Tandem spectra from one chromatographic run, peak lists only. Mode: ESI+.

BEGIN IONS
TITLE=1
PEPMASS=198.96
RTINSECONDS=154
101.05 28
120.95 80
122.95 32
138.95 43
140.96 100
156.96 67
158.97 88
174.00 34
174.97 42
176.98 75
END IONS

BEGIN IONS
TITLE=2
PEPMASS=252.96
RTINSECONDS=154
160.96 31
191.94 41
198.92 90
200.92 24
204.92 27
216.61 23
216.94 47
234.95 100
235.94 26
252.94 27
END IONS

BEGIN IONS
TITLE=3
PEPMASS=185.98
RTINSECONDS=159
49.26 33
97.96 53
106.96 34
115.97 61
124.97 60
133.98 100
134.98 35
138.97 33
142.99 32
144.99 35
END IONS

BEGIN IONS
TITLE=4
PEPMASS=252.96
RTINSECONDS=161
135.96 25
157.03 26
175.00 23
180.92 33
198.93 100
200.95 25
216.94 53
234.94 91
242.92 22
252.96 37
END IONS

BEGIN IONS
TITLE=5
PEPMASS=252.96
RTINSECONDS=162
77.79 22
198.93 100
199.93 42
200.42 23
200.93 34
216.94 57
217.93 20
218.93 21
234.95 76
239.94 29
END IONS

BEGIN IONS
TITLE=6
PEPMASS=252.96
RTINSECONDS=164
61.50 21
156.98 21
163.97 22
180.92 24
194.91 22
198.93 83
208.93 33
216.94 50
234.95 100
236.95 20
END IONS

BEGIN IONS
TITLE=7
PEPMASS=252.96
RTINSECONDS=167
133.93 17
138.96 26
156.97 18
180.92 29
195.91 19
198.92 42
200.92 23
216.93 32
230.93 24
234.95 100
END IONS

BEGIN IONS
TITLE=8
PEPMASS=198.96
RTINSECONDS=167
116.93 46
120.95 39
122.95 51
134.95 64
138.95 49
138.96 56
156.96 44
158.97 53
174.97 100
176.97 71
END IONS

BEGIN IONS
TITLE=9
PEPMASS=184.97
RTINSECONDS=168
98.95 34
115.97 81
116.93 36
124.97 100
130.11 32
133.98 67
134.94 48
135.98 51
138.96 47
163.96 46
END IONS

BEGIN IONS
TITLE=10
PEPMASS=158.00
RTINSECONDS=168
88.95 51
90.95 26
97.96 34
106.96 58
133.98 100
134.94 29
134.98 64
142.98 58
152.95 29
155.97 33
END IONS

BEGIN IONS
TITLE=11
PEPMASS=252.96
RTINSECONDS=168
104.48 21
180.92 35
183.93 34
198.92 32
201.93 20
216.94 50
234.95 100
235.93 43
242.42 22
252.96 25
END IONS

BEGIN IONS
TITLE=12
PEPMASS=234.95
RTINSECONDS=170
46.55 34
120.96 30
138.96 46
150.92 31
166.94 34
168.92 40
188.49 29
198.93 50
216.93 30
234.95 100
END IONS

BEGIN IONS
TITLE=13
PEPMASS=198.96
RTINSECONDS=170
114.35 31
120.96 50
121.95 30
134.94 54
138.95 83
143.56 38
156.96 58
158.97 83
174.98 100
176.98 30
END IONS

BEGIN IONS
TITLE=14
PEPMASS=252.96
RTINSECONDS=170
108.51 27
125.12 29
156.98 30
177.93 27
198.93 98
199.93 36
216.94 52
234.94 100
236.95 37
252.95 51
END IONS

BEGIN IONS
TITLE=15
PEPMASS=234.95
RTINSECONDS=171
48.75 26
152.95 24
160.92 24
177.92 23
181.93 24
191.92 26
200.95 25
202.95 22
216.94 41
234.95 100
END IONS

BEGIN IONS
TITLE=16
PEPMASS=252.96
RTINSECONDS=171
82.39 22
185.92 16
198.93 100
200.92 20
208.43 23
216.94 22
234.95 41
236.95 20
250.87 16
252.95 21
END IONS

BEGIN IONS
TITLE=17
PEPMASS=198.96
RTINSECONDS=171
106.99 24
120.95 26
138.95 79
140.96 69
156.97 26
158.97 32
162.94 23
168.10 24
174.97 100
176.98 49
END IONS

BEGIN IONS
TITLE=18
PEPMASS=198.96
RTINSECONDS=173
47.10 20
112.03 20
120.95 27
122.95 34
138.96 22
156.96 100
157.98 21
174.97 57
175.98 40
176.98 27
END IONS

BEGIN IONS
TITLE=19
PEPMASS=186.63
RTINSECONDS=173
111.87 37
115.97 72
116.93 32
124.97 100
133.98 70
139.79 33
142.98 38
156.97 32
164.97 37
186.93 33
END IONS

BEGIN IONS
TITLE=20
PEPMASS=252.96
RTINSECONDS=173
51.78 35
97.37 33
198.93 76
199.91 32
208.93 85
216.74 32
216.94 67
234.95 100
235.94 64
252.96 33
END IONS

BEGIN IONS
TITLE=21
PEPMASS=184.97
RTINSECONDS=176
88.96 72
97.96 56
106.96 80
115.97 100
124.97 69
133.98 73
134.98 45
138.96 53
142.98 70
176.98 44
END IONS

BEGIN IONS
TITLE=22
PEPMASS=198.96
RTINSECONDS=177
67.71 27
116.93 35
120.96 58
123.95 27
138.96 33
140.96 100
156.96 31
158.97 41
174.97 75
176.98 58
END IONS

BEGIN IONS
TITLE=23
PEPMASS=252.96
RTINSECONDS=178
101.99 25
136.95 22
180.92 27
198.92 56
200.92 26
200.95 22
216.94 76
230.94 28
234.95 100
252.96 34
END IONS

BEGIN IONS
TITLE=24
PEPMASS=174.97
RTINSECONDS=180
72.32 56
128.94 52
130.44 47
133.98 45
134.96 57
136.94 46
138.95 74
156.97 100
158.97 58
174.97 81
END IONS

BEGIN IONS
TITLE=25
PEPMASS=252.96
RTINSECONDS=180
183.93 26
198.93 54
199.92 25
200.92 39
216.93 61
220.90 21
231.93 27
234.95 100
236.94 64
252.95 35
END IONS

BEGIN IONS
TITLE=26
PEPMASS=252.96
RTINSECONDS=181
165.90 32
198.93 75
199.93 26
216.94 100
217.94 22
234.95 53
234.98 24
235.94 47
236.95 27
252.95 29
END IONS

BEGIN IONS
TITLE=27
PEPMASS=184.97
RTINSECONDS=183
85.56 41
90.98 37
106.96 36
107.97 43
115.97 40
124.97 82
125.97 69
133.98 57
142.98 100
152.95 68
END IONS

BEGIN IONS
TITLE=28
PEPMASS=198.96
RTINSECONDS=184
74.76 20
121.95 20
128.95 20
132.36 20
138.95 28
140.96 26
156.96 100
158.97 23
169.08 20
174.97 35
END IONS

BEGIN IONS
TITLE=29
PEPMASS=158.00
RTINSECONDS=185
77.03 37
98.47 34
115.97 63
124.97 60
126.97 38
133.98 93
134.48 43
134.94 100
135.48 35
149.95 34
END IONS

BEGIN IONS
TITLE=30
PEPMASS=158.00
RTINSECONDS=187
52.65 23
115.97 40
124.97 36
125.49 24
125.97 24
133.98 100
134.94 29
134.98 23
142.98 50
143.99 28
END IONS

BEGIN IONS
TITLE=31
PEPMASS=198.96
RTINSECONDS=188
74.87 34
103.30 42
120.95 48
122.95 36
138.95 100
139.97 31
140.96 72
156.97 55
174.97 77
176.98 72
END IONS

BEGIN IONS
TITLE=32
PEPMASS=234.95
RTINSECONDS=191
136.94 32
140.24 33
160.90 33
172.97 37
173.93 43
183.91 32
198.93 66
200.93 34
216.94 43
234.95 100
END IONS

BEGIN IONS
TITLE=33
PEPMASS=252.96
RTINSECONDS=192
59.17 13
70.34 15
198.93 49
200.92 21
200.94 13
208.92 16
212.95 16
216.93 22
218.93 21
234.95 100
END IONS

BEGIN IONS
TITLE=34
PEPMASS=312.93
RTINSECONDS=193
238.91 24
242.91 24
256.90 23
258.89 28
260.91 27
276.91 46
293.95 29
294.23 25
294.91 100
311.34 29
END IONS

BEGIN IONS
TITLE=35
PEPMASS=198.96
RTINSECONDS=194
87.67 41
122.95 72
137.46 44
138.95 45
138.96 54
156.96 72
156.98 52
158.97 63
163.96 40
174.98 100
END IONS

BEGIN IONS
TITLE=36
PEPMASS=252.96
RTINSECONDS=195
79.97 17
155.75 15
198.93 52
200.93 18
216.94 42
230.93 25
234.95 100
235.95 18
236.95 21
252.96 41
END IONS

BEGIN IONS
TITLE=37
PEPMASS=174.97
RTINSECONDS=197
52.06 24
77.39 27
92.99 27
122.95 27
133.98 24
136.98 29
138.95 25
140.96 33
142.99 52
156.96 100
END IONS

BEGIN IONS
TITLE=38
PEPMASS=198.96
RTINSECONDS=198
58.25 32
86.11 29
120.95 57
138.95 58
138.98 50
140.96 51
156.97 88
172.97 29
174.98 100
176.98 56
END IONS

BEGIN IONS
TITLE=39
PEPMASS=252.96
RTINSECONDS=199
134.96 24
198.93 100
199.92 23
216.94 70
217.93 25
218.93 24
234.95 78
235.95 23
236.95 33
252.95 37
END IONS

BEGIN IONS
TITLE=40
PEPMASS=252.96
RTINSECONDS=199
76.45 26
81.44 24
97.09 24
180.92 24
198.93 82
216.94 100
234.95 89
235.95 28
236.95 30
252.95 28
END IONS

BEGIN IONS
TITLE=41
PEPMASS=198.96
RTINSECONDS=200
54.71 33
100.05 29
120.95 55
122.95 38
138.95 43
156.96 91
157.96 31
158.97 39
174.98 100
176.97 38
END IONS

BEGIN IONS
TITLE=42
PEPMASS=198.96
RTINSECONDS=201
85.74 26
91.55 28
120.95 42
138.96 86
139.94 34
140.96 55
156.97 71
158.97 38
174.97 100
176.98 32
END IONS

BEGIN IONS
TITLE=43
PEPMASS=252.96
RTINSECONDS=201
149.90 23
181.92 33
184.89 22
198.93 71
204.40 26
208.93 42
216.94 49
217.94 25
234.95 100
235.94 36
END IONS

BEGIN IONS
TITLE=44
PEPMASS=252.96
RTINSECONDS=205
81.07 28
180.92 28
187.03 26
198.93 62
199.93 36
216.94 37
232.94 27
234.95 100
236.93 32
252.96 33
END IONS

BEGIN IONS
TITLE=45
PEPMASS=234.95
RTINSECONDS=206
98.85 29
121.93 31
152.43 33
161.96 28
178.91 29
180.92 34
198.93 31
200.95 31
216.94 46
234.94 100
END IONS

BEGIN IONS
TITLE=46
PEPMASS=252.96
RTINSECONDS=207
130.39 33
149.91 34
180.93 32
198.92 100
199.93 38
208.92 61
216.94 63
231.06 34
234.95 81
252.95 35
END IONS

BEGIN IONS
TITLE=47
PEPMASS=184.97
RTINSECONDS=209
87.94 31
97.96 34
106.97 30
107.96 32
115.97 71
133.98 100
138.46 31
142.98 34
156.96 32
174.99 51
END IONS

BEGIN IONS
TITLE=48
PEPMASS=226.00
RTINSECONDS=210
120.96 51
121.97 33
122.97 53
137.96 41
138.96 100
156.95 37
156.97 55
184.97 47
200.95 35
214.97 35
END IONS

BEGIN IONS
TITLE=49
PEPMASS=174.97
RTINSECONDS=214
83.08 26
115.97 29
120.95 42
136.83 26
138.95 59
138.97 40
139.52 35
156.96 51
172.97 26
174.97 100
END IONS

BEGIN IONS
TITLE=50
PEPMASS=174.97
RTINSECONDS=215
83.66 34
115.96 37
120.95 34
133.98 34
138.96 66
142.99 46
149.00 34
156.96 100
158.97 34
174.97 54
END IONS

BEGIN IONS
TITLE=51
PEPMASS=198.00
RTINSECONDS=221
72.37 22
116.93 21
117.00 21
120.95 53
138.95 49
140.96 35
156.96 100
158.97 26
174.98 44
176.98 27
END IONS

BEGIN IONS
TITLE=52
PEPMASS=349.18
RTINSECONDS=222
154.95 48
162.03 47
212.12 53
230.92 67
260.91 72
263.43 57
281.91 53
320.88 55
321.86 58
349.19 100
END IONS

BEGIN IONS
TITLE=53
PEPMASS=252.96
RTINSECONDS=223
92.24 20
164.97 17
165.47 20
198.93 100
200.93 17
208.43 17
216.94 31
221.92 18
230.93 26
234.95 53
END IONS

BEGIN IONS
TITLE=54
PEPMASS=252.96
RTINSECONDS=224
178.95 22
193.96 22
198.93 31
198.96 18
200.92 22
208.93 19
216.94 46
218.93 18
234.95 100
252.96 55
END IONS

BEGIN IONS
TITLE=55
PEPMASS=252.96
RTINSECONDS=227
183.91 31
185.92 25
191.93 24
198.93 48
201.91 21
216.93 41
217.93 22
234.95 100
235.94 22
252.96 28
END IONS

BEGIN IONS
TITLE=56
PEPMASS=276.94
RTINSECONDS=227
51.66 37
135.40 29
167.92 31
180.60 30
194.77 27
198.93 83
216.93 53
234.95 100
234.98 31
252.97 35
END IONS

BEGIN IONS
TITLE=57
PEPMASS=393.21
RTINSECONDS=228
57.47 28
178.02 34
198.09 27
212.91 34
238.64 26
247.97 27
265.87 26
276.90 28
318.86 32
393.20 100
END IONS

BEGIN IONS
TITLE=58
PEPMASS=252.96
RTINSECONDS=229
89.03 39
117.26 31
137.87 29
182.94 35
198.93 66
200.92 38
211.89 29
216.94 34
234.95 100
252.95 35
END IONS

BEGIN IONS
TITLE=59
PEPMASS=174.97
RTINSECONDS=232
85.27 33
97.95 28
120.95 70
134.48 34
137.22 27
138.95 100
152.95 42
156.96 45
158.97 31
174.97 98
END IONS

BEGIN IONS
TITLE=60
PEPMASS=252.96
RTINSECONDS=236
59.08 27
138.97 26
156.47 24
182.91 23
198.93 100
208.93 36
216.94 43
221.92 27
234.95 68
252.95 33
END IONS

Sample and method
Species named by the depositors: Actinomyces
Acquired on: maXis
Study: ICBG Stuffs Upload
Tags: proteomics
Accession: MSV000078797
